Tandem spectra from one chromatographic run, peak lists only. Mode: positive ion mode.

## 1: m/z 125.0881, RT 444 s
DOMINANT (over 50%): m/z 83.0633
MAJOR (20 to 50%): m/z 125.0870 84.0588
MINOR (5 to 20%): m/z 107.0648 84.0456
TRACE (up to 5%): m/z 110.0908

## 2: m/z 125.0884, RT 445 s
DOMINANT (over 50%): m/z 125.0863 83.0624
MAJOR (20 to 50%): m/z 84.0581
MINOR (5 to 20%): m/z 107.0635 95.0552 81.0539 80.0526

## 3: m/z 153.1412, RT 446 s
DOMINANT (over 50%): m/z 153.1414
MINOR (5 to 20%): m/z 136.0901 124.0896 111.0977 110.0747 109.0918 95.0630 91.0577
TRACE (up to 5%): m/z 97.0882 96.0829 83.0658

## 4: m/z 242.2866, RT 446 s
DOMINANT (over 50%): m/z 242.2881
MINOR (5 to 20%): m/z 224.1667 223.1651 207.1012 186.1319 184.1102 173.1134 160.1137 145.0448 140.0279 129.0518 115.0569 111.0405 95.0868 85.1013

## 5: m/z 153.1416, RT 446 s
DOMINANT (over 50%): m/z 153.1416
MINOR (5 to 20%): m/z 124.0892 121.0930 111.0785 107.0762 96.0465 87.0407 84.0479 80.0511
TRACE (up to 5%): m/z 83.0628

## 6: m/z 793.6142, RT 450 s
DOMINANT (over 50%): m/z 184.0753
MAJOR (20 to 50%): m/z 197.0827 125.0037 95.0891 91.0577 86.0996 81.0732
MINOR (5 to 20%): m/z 653.5472 651.5360 605.5549 263.1311 235.0979 185.0796 133.1039 131.0880 121.1034 119.0894 109.1040 107.0874 105.0729 93.0717 79.0582

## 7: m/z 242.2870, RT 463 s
DOMINANT (over 50%): m/z 242.2849
MAJOR (20 to 50%): m/z 113.0194
MINOR (5 to 20%): m/z 228.1600 228.1054 223.1671 218.8689 217.8848 215.0964 198.1029 131.0356 129.0495 119.0625 116.0700

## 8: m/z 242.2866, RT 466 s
DOMINANT (over 50%): m/z 242.2881
MINOR (5 to 20%): m/z 224.1165 199.1077 184.0910 172.0870 148.0881 147.0464 145.0711 131.0482 129.0518 116.0653 89.0206
TRACE (up to 5%): m/z 223.1693 200.1043

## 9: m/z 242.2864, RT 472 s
DOMINANT (over 50%): m/z 242.2874
MAJOR (20 to 50%): m/z 129.0477 113.0191
MINOR (5 to 20%): m/z 198.2329 170.0997 169.0825 156.0562 143.0630 135.0790 130.0697 119.0712 105.0718 89.9465

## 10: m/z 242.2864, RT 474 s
DOMINANT (over 50%): m/z 242.2895
MINOR (5 to 20%): m/z 226.1496 188.1255 187.0978 184.0854 168.0584 161.1051 133.0254 124.0770 114.0152 111.0403
TRACE (up to 5%): m/z 186.0660 162.1065 85.1018

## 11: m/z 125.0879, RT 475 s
DOMINANT (over 50%): m/z 125.0884 83.0636
MAJOR (20 to 50%): m/z 107.0637
MINOR (5 to 20%): m/z 108.0671 84.0656 84.0511

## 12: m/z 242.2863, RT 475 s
DOMINANT (over 50%): m/z 242.2901
MINOR (5 to 20%): m/z 223.1667 198.0814 159.1136 134.0711 129.0506 119.0240 83.0890

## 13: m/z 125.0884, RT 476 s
DOMINANT (over 50%): m/z 125.0865 83.0620
MINOR (5 to 20%): m/z 107.0618 105.0528 84.0856 84.0484

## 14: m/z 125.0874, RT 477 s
DOMINANT (over 50%): m/z 125.0901 83.0623
MAJOR (20 to 50%): m/z 107.0634 84.0567
MINOR (5 to 20%): m/z 85.0638 83.0051 81.0629 80.0548

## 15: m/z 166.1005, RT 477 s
DOMINANT (over 50%): m/z 124.0883
MAJOR (20 to 50%): m/z 125.0738
MINOR (5 to 20%): m/z 166.0991 148.0853 123.0933 123.0777 123.0465 121.0508 109.0503 108.0509 83.0637
TRACE (up to 5%): m/z 120.9451

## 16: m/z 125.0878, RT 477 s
DOMINANT (over 50%): m/z 125.0864 83.0636
MAJOR (20 to 50%): m/z 107.0645
MINOR (5 to 20%): m/z 97.0763 84.0645 82.9419 81.0470 80.0526

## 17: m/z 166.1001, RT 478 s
DOMINANT (over 50%): m/z 124.0887
MAJOR (20 to 50%): m/z 83.0629
MINOR (5 to 20%): m/z 166.1024 150.0935 148.0901 135.0800 126.0693 125.0812 123.0810 109.0800 79.0530
TRACE (up to 5%): m/z 95.0666 80.0520

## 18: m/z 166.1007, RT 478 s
DOMINANT (over 50%): m/z 124.0904
MAJOR (20 to 50%): m/z 83.0629
MINOR (5 to 20%): m/z 149.0858 149.0673 148.0753 138.0939 126.0911 126.0681 124.0532 123.0907 107.0617 84.0521 77.0406
TRACE (up to 5%): m/z 84.0659

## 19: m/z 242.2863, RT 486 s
DOMINANT (over 50%): m/z 242.2873
MINOR (5 to 20%): m/z 187.1048 187.0552 185.1115 176.0842 145.0426 144.0783 135.0887 133.0702 132.0289 131.0535 129.0515 128.0243 115.0585 95.0187
TRACE (up to 5%): m/z 189.2259

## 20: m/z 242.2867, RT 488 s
DOMINANT (over 50%): m/z 242.2872
MINOR (5 to 20%): m/z 239.1641 191.1482 168.0589 162.1044 159.0760 140.0554 137.0588 129.0490 120.0832 107.0594 106.0780 105.0484
TRACE (up to 5%): m/z 147.1183 95.0078

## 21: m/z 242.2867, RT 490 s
DOMINANT (over 50%): m/z 242.2879
MINOR (5 to 20%): m/z 201.1139 196.1150 173.1107 111.0343 106.0639
TRACE (up to 5%): m/z 214.8954 214.0627 199.2267 159.0795 129.1266

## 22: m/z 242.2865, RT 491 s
DOMINANT (over 50%): m/z 242.2881
MAJOR (20 to 50%): m/z 113.0186
MINOR (5 to 20%): m/z 201.1030 182.1597 178.1004 146.0387 145.0740 131.0439 129.0494 128.0526 118.0710 117.0635 79.0569

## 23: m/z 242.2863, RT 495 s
DOMINANT (over 50%): m/z 242.2892
MINOR (5 to 20%): m/z 200.0876 196.0983 186.1023 184.0889 182.0592 158.0226 129.0561 121.0280 119.0860 111.0425
TRACE (up to 5%): m/z 215.1330 214.1611 212.1097

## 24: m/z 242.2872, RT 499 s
DOMINANT (over 50%): m/z 242.2887
MINOR (5 to 20%): m/z 200.1252 198.1850 185.0735 183.0721 129.0503 96.0839 85.0995 77.0100
TRACE (up to 5%): m/z 223.1588

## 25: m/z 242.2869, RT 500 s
DOMINANT (over 50%): m/z 242.2882
MAJOR (20 to 50%): m/z 129.0524
MINOR (5 to 20%): m/z 226.1263 202.1421 187.1069 173.1104 157.1085 128.0360 92.0527 85.1018 81.0734 80.0482

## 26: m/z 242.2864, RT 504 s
DOMINANT (over 50%): m/z 242.2874
MAJOR (20 to 50%): m/z 113.0161
MINOR (5 to 20%): m/z 228.1266 208.1722 199.1229 174.0938 163.0015 159.0968 129.0289 126.1038 119.0372 106.0674 95.0189
TRACE (up to 5%): m/z 121.0882

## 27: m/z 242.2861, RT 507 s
DOMINANT (over 50%): m/z 242.2872
MAJOR (20 to 50%): m/z 129.0513 119.0848 113.0197
MINOR (5 to 20%): m/z 225.1449 224.1625 223.1658 186.2261 173.0756 146.0443 132.0723
TRACE (up to 5%): m/z 168.0522

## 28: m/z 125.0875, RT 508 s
DOMINANT (over 50%): m/z 83.0633
MAJOR (20 to 50%): m/z 125.0904
MINOR (5 to 20%): m/z 107.0669 106.0494 96.0591 84.0617 82.0683 80.0565
TRACE (up to 5%): m/z 97.0757 95.0568 81.0372

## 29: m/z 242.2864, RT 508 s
DOMINANT (over 50%): m/z 242.2897
MAJOR (20 to 50%): m/z 129.0492
MINOR (5 to 20%): m/z 207.1310 200.1269 199.1267 170.0598 162.0851 161.0866 100.9253 91.0551 85.1098 85.0337 84.0310
TRACE (up to 5%): m/z 100.9559

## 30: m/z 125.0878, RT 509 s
DOMINANT (over 50%): m/z 125.0840 83.0631
MAJOR (20 to 50%): m/z 84.0575
MINOR (5 to 20%): m/z 110.0914 109.0783 108.0691 107.0606 98.0674

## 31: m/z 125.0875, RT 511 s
DOMINANT (over 50%): m/z 125.0915 83.0633
MAJOR (20 to 50%): m/z 107.0617
MINOR (5 to 20%): m/z 108.0873 97.0781 95.0502 84.0623 81.0559
TRACE (up to 5%): m/z 106.0716 105.0507 92.8761 83.0188 80.0473

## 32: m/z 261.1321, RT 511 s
DOMINANT (over 50%): m/z 261.1325
MINOR (5 to 20%): m/z 221.1464 202.1682 192.0793 187.0791 175.1199 164.0967 144.0834 143.0953 133.0822 107.0616

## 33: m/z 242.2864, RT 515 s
DOMINANT (over 50%): m/z 242.2869
MINOR (5 to 20%): m/z 226.1316 200.1066 200.0832 185.1045 184.1154 184.0706 177.0648 162.0672 142.1641 130.0448 113.0183 85.1027
TRACE (up to 5%): m/z 84.0255

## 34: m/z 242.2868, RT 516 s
DOMINANT (over 50%): m/z 242.2878
MINOR (5 to 20%): m/z 170.0917 145.0468 130.0479 129.0495 128.0665 122.0803
TRACE (up to 5%): m/z 223.1634 131.0264

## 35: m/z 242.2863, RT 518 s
DOMINANT (over 50%): m/z 242.2879
MINOR (5 to 20%): m/z 179.0858 159.0910 136.0567 129.0486 115.0514 113.0295 95.0049 85.1060
TRACE (up to 5%): m/z 214.0914 84.0878

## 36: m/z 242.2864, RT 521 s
DOMINANT (over 50%): m/z 242.2884
MINOR (5 to 20%): m/z 158.1334 129.0490 120.0724 113.0117 111.0376 97.0488 94.0702 83.0904
TRACE (up to 5%): m/z 184.1135 183.0885 154.0576

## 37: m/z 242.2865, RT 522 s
DOMINANT (over 50%): m/z 242.2897
MINOR (5 to 20%): m/z 225.1431 212.1560 130.0472 85.1052
TRACE (up to 5%): m/z 227.0273 171.1065 133.0232 95.0524

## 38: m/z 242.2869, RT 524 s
DOMINANT (over 50%): m/z 242.2890
MINOR (5 to 20%): m/z 197.1098 168.0587 159.1197 147.0906 145.0461 129.0518 124.0552 95.0516 85.1056

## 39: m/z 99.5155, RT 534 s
DOMINANT (over 50%): m/z 98.0064 97.0130 94.9485 92.9515 89.0113
MAJOR (20 to 50%): m/z 88.0068

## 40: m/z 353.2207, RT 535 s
DOMINANT (over 50%): m/z 148.0898
MAJOR (20 to 50%): m/z 230.1379 189.1155 185.1620
MINOR (5 to 20%): m/z 333.2040 307.9700 242.9489 231.1478 190.9346 166.9865 162.0327 138.1022 132.9933 131.0615 131.0006 124.0926 116.0637 111.0729 98.0032 95.0906 83.0622 82.0807

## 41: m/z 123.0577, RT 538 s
DOMINANT (over 50%): m/z 123.0591
MAJOR (20 to 50%): m/z 96.0482 80.0516
MINOR (5 to 20%): m/z 93.9604 74.9408
TRACE (up to 5%): m/z 98.9408

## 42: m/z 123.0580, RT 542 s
DOMINANT (over 50%): m/z 123.0579 80.0528
MINOR (5 to 20%): m/z 107.0627 99.9506 98.9519 93.9550 81.0718
TRACE (up to 5%): m/z 96.0462

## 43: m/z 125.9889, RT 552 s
DOMINANT (over 50%): m/z 84.9622
MINOR (5 to 20%): m/z 120.9821 102.9740 92.9526 74.9400
TRACE (up to 5%): m/z 118.9672 101.9529 86.9581

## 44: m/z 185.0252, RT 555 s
DOMINANT (over 50%): m/z 84.9630
MAJOR (20 to 50%): m/z 119.9639 116.9737
MINOR (5 to 20%): m/z 169.0622 165.9704 165.0091 155.9870 139.0062 135.0103 134.0153 126.9690 125.0767 118.9682 117.9802 110.9824 104.0142 102.9686 101.9508 95.0858 95.0259 87.9483 85.9426

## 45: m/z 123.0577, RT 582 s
DOMINANT (over 50%): m/z 123.0581 80.0528
MINOR (5 to 20%): m/z 96.0473 78.0366
TRACE (up to 5%): m/z 96.0737

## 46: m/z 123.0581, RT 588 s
DOMINANT (over 50%): m/z 123.0573 80.0518
MAJOR (20 to 50%): m/z 96.0464
MINOR (5 to 20%): m/z 99.9498 78.0340

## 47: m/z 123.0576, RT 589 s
DOMINANT (over 50%): m/z 123.0587 80.0509
MINOR (5 to 20%): m/z 96.0454 78.0389

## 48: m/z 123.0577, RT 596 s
DOMINANT (over 50%): m/z 123.0569 80.0525
MAJOR (20 to 50%): m/z 96.0473
MINOR (5 to 20%): m/z 97.0128

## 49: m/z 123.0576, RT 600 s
DOMINANT (over 50%): m/z 123.0577 80.0511
MAJOR (20 to 50%): m/z 96.0469 78.0360
MINOR (5 to 20%): m/z 99.0046

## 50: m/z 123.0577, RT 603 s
DOMINANT (over 50%): m/z 123.0574 80.0521
MINOR (5 to 20%): m/z 96.0466 81.0549 78.0378

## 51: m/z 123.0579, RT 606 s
DOMINANT (over 50%): m/z 123.0568 80.0526
MAJOR (20 to 50%): m/z 96.0456
MINOR (5 to 20%): m/z 106.0295 78.0355

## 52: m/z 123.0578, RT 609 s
DOMINANT (over 50%): m/z 123.0575 80.0522
MAJOR (20 to 50%): m/z 96.0460
MINOR (5 to 20%): m/z 105.0479 78.0363

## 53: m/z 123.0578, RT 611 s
DOMINANT (over 50%): m/z 123.0580 80.0525
MINOR (5 to 20%): m/z 96.0446 78.0365
TRACE (up to 5%): m/z 81.0570

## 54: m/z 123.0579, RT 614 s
DOMINANT (over 50%): m/z 123.0576 80.0529
MAJOR (20 to 50%): m/z 78.0363
MINOR (5 to 20%): m/z 105.0469 96.0436

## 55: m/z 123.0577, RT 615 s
DOMINANT (over 50%): m/z 123.0582 80.0523
MINOR (5 to 20%): m/z 96.0472 81.0584 78.0343

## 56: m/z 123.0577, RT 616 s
DOMINANT (over 50%): m/z 123.0589 80.0522
MAJOR (20 to 50%): m/z 96.0481
TRACE (up to 5%): m/z 78.0353

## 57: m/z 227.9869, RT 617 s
DOMINANT (over 50%): m/z 90.9499
MAJOR (20 to 50%): m/z 203.9406 118.9452 116.9762 97.9718
MINOR (5 to 20%): m/z 200.9875 185.9321 184.9311 163.9438 154.9647 153.9628 136.9536 135.9430 133.0177 131.9777 121.0675 119.9476 114.9758 108.9575 105.9396 87.9504 74.9536

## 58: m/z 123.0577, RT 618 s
DOMINANT (over 50%): m/z 123.0584 80.0515
MAJOR (20 to 50%): m/z 96.0483
MINOR (5 to 20%): m/z 99.0046 97.0088

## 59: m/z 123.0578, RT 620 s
DOMINANT (over 50%): m/z 123.0592 80.0516
MINOR (5 to 20%): m/z 96.0449 78.9890 78.0374

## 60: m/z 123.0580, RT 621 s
DOMINANT (over 50%): m/z 123.0574 80.0521
MAJOR (20 to 50%): m/z 96.0473
TRACE (up to 5%): m/z 81.0568

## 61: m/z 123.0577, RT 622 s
DOMINANT (over 50%): m/z 123.0572 80.0524
MINOR (5 to 20%): m/z 96.0477 78.0387
TRACE (up to 5%): m/z 117.0063 106.0328 99.0054 94.0531 81.0565 80.9954

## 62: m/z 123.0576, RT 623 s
DOMINANT (over 50%): m/z 123.0572 80.0521
MAJOR (20 to 50%): m/z 78.0359
MINOR (5 to 20%): m/z 105.0475 96.0499

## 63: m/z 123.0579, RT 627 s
DOMINANT (over 50%): m/z 123.0570 80.0507
MINOR (5 to 20%): m/z 106.0340
TRACE (up to 5%): m/z 97.0155 96.0466 79.0587 79.0411 78.0353

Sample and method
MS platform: maXis
Study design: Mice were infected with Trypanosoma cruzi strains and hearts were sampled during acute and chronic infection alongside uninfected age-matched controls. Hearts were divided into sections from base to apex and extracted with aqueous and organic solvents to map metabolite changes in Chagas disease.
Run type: blank
Data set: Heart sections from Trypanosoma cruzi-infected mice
